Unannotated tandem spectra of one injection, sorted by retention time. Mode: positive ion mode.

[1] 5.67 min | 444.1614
strong (>30%): 113.9625 193.9200 211.9307 259.1346 362.1083 380.1185 398.1266 403.1351
medium (5-30%): 241.1256 242.1277 277.1556 282.1559 300.1644 301.1660 357.1040 375.1089 381.1214 382.1249 399.1220 400.1192 404.1376 444.1633

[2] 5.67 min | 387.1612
strong (>30%): 136.9227 341.1301
medium (5-30%): 172.9386 198.9974 259.1546 262.1866 290.8480 305.1163 307.0914 307.2282 323.1101 339.2292 342.1435 350.3099 351.0215 353.2693 359.1321 364.1492 365.1342 371.2919 382.1565 385.2755

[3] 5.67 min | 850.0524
strong (>30%): 808.0030 850.0454
medium (5-30%): 220.1596 245.9347 445.7973 544.9588 655.9734 675.9810 807.9346 808.9952 839.6906
weak (<5%): 173.9965 256.0953 285.1480 314.1228 333.1454 336.0417 354.8549 544.0836 565.9702 597.1459 807.6463

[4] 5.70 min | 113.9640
strong (>30%): 113.9637 114.0904
medium (5-30%): 113.0706 113.0995
weak (<5%): 114.1225

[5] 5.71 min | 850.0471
strong (>30%): 807.9988 850.0421
medium (5-30%): 223.9864 245.9329 247.9400 277.1187 277.8442 309.9716 314.1315 319.0319 360.9221 407.0227 489.9185 513.9600 552.0118 563.9880 675.9882 725.1512 788.0125 807.9013 809.0257 847.0060

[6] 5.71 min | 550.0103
strong (>30%): 218.8645 254.8892 526.0067 526.9910 527.4916 538.4926
medium (5-30%): 115.9657 133.9765 172.8479 191.0772 191.1071 236.9644 241.1153 282.2154 314.8547 316.8390 319.0656 333.0460 483.2031 489.4895 510.2847 547.2183

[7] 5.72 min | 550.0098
strong (>30%): 115.9593 334.8427 526.9944 527.4945
medium (5-30%): 115.9836 116.9624 156.1159 156.8862 187.0245 218.8663 229.9986 238.9564 254.8181 298.8256 310.1864 359.9486 503.0757 519.9720 525.9833 526.0977 539.0003 548.3505

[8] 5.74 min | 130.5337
strong (>30%): 81.9372 88.9844 112.0756 113.9653 118.9655 124.9650
medium (5-30%): 119.9999

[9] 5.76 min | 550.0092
strong (>30%): 115.9581 219.8690 503.0221 519.0196 526.9906 528.5092 538.5107
medium (5-30%): 166.9384 189.1312 213.0159 226.9934 254.8869 284.1085 304.0692 340.9176 384.8687 453.6747 485.0199 488.4159 510.2518 526.0090 527.9836

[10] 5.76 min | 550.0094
strong (>30%): 115.9602 525.9926 526.9908 527.4963 527.9908 538.4985
medium (5-30%): 207.1066 210.8360 267.9254 292.9246 299.2594 308.2574 316.8316 321.9349 328.0225 340.9281 354.7818 371.1010 508.2262 514.5042 526.7784 538.9863

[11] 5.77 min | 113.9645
strong (>30%): 113.9643
medium (5-30%): 90.9479
weak (<5%): 91.9505

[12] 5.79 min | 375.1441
strong (>30%): 257.2148 353.1107
medium (5-30%): 100.1177 178.9807 192.9807 229.1747 231.9879 232.0823 236.1700 246.0296 268.3006 273.0495 273.1076 289.0638 291.1241 293.1166 297.1978 313.2233 315.0771 335.1565 354.1077 375.1474

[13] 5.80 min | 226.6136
strong (>30%): 115.0818 117.9809 125.1348 183.1740 187.9983
medium (5-30%): 80.9472 83.0831 109.1135 117.9644 123.1162 134.9761 135.1192 139.9813 146.9757 157.9923 164.9858 173.9961 174.9808 184.9689 186.9567 188.0360 209.9419

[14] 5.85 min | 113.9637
strong (>30%): 113.9634
medium (5-30%): 91.9491

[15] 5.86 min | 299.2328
strong (>30%): 83.0891 88.0395 113.0367 182.1665 256.2231 257.2432 282.2501 283.2614
medium (5-30%): 133.9236 140.0551 190.0122 225.1155 232.0715 239.2429 251.2357 252.2544 256.2612 257.1657 258.1514 261.2254 262.2625 293.1494

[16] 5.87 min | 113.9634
strong (>30%): 113.9636
medium (5-30%): 75.9458 86.0642 100.9418
weak (<5%): 90.9467

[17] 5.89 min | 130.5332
strong (>30%): 78.9957 110.0109 113.9648 120.0212 121.9680
medium (5-30%): 90.9023 91.0550

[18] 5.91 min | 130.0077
strong (>30%): 130.0053
medium (5-30%): 86.0176 88.9822 110.0201 112.9757

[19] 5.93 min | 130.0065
strong (>30%): 88.9105 110.0208 130.0068
medium (5-30%): 88.9682 88.9811 114.9681 120.0253

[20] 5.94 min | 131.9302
strong (>30%): 104.0433 111.0195 113.9618 115.9653 116.9682
medium (5-30%): 90.9034 91.9025 95.0483 98.9556 108.9106

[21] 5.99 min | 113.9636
strong (>30%): 113.9627
weak (<5%): 97.9658 100.9433

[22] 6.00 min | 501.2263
strong (>30%): 333.0378 501.2263
medium (5-30%): 283.1497 334.0422
weak (<5%): 177.0862 187.0170 207.0876 223.1313 237.1595 251.0334 253.1430 264.9073 313.1527 333.0840 335.0302 335.0573 359.2035 386.2018 457.2096 463.1478 477.2343 498.4217

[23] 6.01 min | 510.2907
strong (>30%): 177.0882 207.0982 283.1507
medium (5-30%): 178.0891 208.1015 239.1214 253.1394 284.1551 301.1673 329.1873 359.2057
weak (<5%): 76.0490 168.1018 209.1120 254.1501 313.1559 361.2178 369.1630 377.2084 452.8911 467.0504 469.4079

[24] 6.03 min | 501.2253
strong (>30%): 333.0399 501.2236
medium (5-30%): 177.0930 185.9245 187.0318 202.9438 238.9541 239.1250 248.9076 271.7978 283.7824 304.9366 304.9902 323.2953 383.1306 384.0154 427.1874 435.1446 454.2459 484.1658 499.1794 499.3646

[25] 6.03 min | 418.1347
strong (>30%): 241.1262 377.1027 395.1188 418.1292
medium (5-30%): 117.0897 136.0675 153.0995 162.9738 208.9963 211.9314 270.9862 297.2838 302.2422 311.1630 321.1434 357.2071 363.3218 376.1454 394.7459 396.1127 411.7164 413.1318

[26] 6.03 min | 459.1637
strong (>30%): 226.9321 377.1073 395.1191 413.1290 418.1359 436.1474 459.1601
medium (5-30%): 131.9722 162.9644 206.9230 236.9298 242.9530 243.0997 244.9398 313.1418 331.1463 381.1219 397.1188 416.1428 419.1275 420.1341 425.1904

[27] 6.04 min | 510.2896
strong (>30%): 177.0858 207.1001 283.1510
medium (5-30%): 97.0983 209.8507 223.1264 253.1423 274.8312 284.1521 285.9829 297.0338 315.1778 329.1942 359.2044 377.2144 379.1530 424.2161 440.2564 451.0110 459.8948 464.7776 507.1692

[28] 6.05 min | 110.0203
strong (>30%): 87.0055 99.0125 110.0192
medium (5-30%): 77.9965 82.9945 88.0034 97.0077
weak (<5%): 96.0034 100.0929

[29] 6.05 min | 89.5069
strong (>30%): 77.9987
medium (5-30%): 87.0025

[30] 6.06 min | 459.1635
strong (>30%): 295.1464 377.1090 396.1183 418.1308 436.1447
medium (5-30%): 165.9719 167.9720 213.0419 226.9236 255.9987 261.1508 266.9852 291.0500 305.2910 313.1512 369.7673 375.2379 383.2196 393.1310 413.1381 414.1258 449.6563

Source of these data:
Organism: Homo sapiens
Acquired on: maXis
Material: saliva
Method: C18 reverse phase, ESI positive, maXis
Clinical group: severe dental caries
Dentition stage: Mixed
Extract: methanol-water (4:1)
Data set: Children Saliva
Tags: Saliva Childhood Caries Health
Accession: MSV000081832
